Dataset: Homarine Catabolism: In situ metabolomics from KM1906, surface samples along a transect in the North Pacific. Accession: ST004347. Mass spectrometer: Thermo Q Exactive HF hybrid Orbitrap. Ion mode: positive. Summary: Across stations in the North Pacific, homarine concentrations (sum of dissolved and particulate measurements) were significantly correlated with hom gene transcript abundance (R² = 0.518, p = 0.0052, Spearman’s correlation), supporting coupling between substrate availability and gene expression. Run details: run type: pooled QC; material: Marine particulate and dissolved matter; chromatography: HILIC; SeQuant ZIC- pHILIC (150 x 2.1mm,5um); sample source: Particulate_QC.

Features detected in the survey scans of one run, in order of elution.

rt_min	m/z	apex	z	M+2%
0.07	99.056	1.4e5	-	-
0.08	101.071	1.4e5	-	-
0.08	98.061	1.4e5	-	-
0.10	62.982	1.3e5	-	-
0.10	73.078	1.2e5	-	-
0.12	119.090	5.1e4	-	-
0.13	156.102	5.5e4	-	-
0.13	592.460	3.4e4	-	-
0.13	86.080	3.0e4	-	-
0.14	365.104	1.5e5	-	-
0.14	340.268	1.2e5	-	-
0.14	257.153	1.0e5	-	-
0.14	423.157	9.3e4	-	-
0.14	382.130	8.5e4	-	-
0.14	452.172	6.4e4	-	-
0.14	112.089	6.1e4	-	-
0.14	381.099	5.0e4	-	-
0.14	60.064	4.6e4	-	-
0.14	208.191	4.6e4	-	-
0.14	286.213	4.5e4	-	-
0.14	148.112	4.0e4	-	-
0.14	227.333	3.7e4	-	-
0.14	344.316	3.4e4	-	-
0.14	318.300	2.6e4	-	-
0.16	408.146	1.2e5	-	-
0.16	149.014	8.1e4	-	-
0.16	66.035	5.8e4	-	-
0.16	91.042	4.5e4	-	-
0.16	127.087	3.9e4	-	-
0.16	120.056	3.5e4	-	-
0.16	199.054	2.5e4	-	-
0.17	270.148	6.0e4	-	-
0.17	96.056	5.8e4	-	-
0.17	117.114	5.6e4	-	-
0.17	151.012	4.5e4	-	-
0.19	354.099	1.1e5	-	-
0.19	141.113	8.2e4	-	-
0.19	273.254	4.9e4	-	-
0.19	447.348	2.4e4	-	-
0.19	294.206	2.4e4	-	-
0.21	431.385	1.6e5	1	-
0.21	285.200	1.1e5	-	-
0.21	108.081	8.6e4	-	-
0.21	708.512	8.1e4	-	-
0.21	195.088	5.4e4	-	-
0.21	428.276	3.7e4	-	-
0.21	95.069	3.2e4	-	-
0.21	262.238	2.9e4	-	-
0.21	106.066	2.8e4	-	-
0.21	275.278	2.8e4	-	-
0.21	310.061	2.5e4	-	-
0.21	120.081	2.4e4	-	-
0.21	82.066	2.3e4	-	-
0.21	213.094	2.3e4	-	-
0.22	452.295	3.7e4	-	-
0.22	270.038	3.4e4	-	-
0.22	136.112	3.0e4	-	-
0.24	164.107	2.4e4	-	-
0.25	436.343	9.9e4	1	-
0.25	399.395	3.1e4	-	-
0.25	427.141	3.0e4	-	-
0.27	286.117	1.5e5	-	-
0.27	88.113	1.2e5	-	-
0.27	464.374	4.7e4	-	-
0.27	155.107	3.0e4	-	-
0.28	139.988	1.8e5	-	-
0.28	358.201	1.3e5	-	-
0.28	288.290	4.5e4	-	-
0.28	357.968	4.0e4	-	-
0.28	123.117	3.0e4	-	-
0.28	421.141	2.7e4	-	-
0.30	388.212	9.2e4	-	-
0.30	136.076	4.6e4	-	-
0.30	384.979	3.1e4	-	-
0.30	460.270	2.8e4	-	-
0.30	290.252	2.5e4	-	-
0.31	158.986	4.1e4	-	-
0.31	382.083	3.2e4	-	-
0.31	344.299	2.7e4	-	-
0.31	183.018	2.6e4	-	-
0.31	145.097	2.4e4	-	-
0.33	302.306	3.1e4	-	-
0.34	371.327	3.5e4	-	-
0.38	171.138	4.1e4	-	-
0.38	117.103	2.7e4	-	-
0.39	141.113	9.0e4	-	-
0.39	241.059	7.8e4	-	-
0.39	216.095	3.6e4	-	-
0.39	330.264	2.4e4	-	-
0.42	186.953	5.9e4	-	-
0.42	130.065	3.8e4	-	-
0.42	255.075	3.2e4	-	-
0.42	243.207	2.8e4	-	-
0.42	191.164	2.4e4	-	-
0.42	389.215	2.3e4	-	-
0.44	268.155	2.8e4	-	-
0.46	141.114	8.8e4	-	-
0.46	141.983	7.3e4	-	-
0.46	64.017	2.7e4	-	-
0.46	383.114	2.4e4	-	-
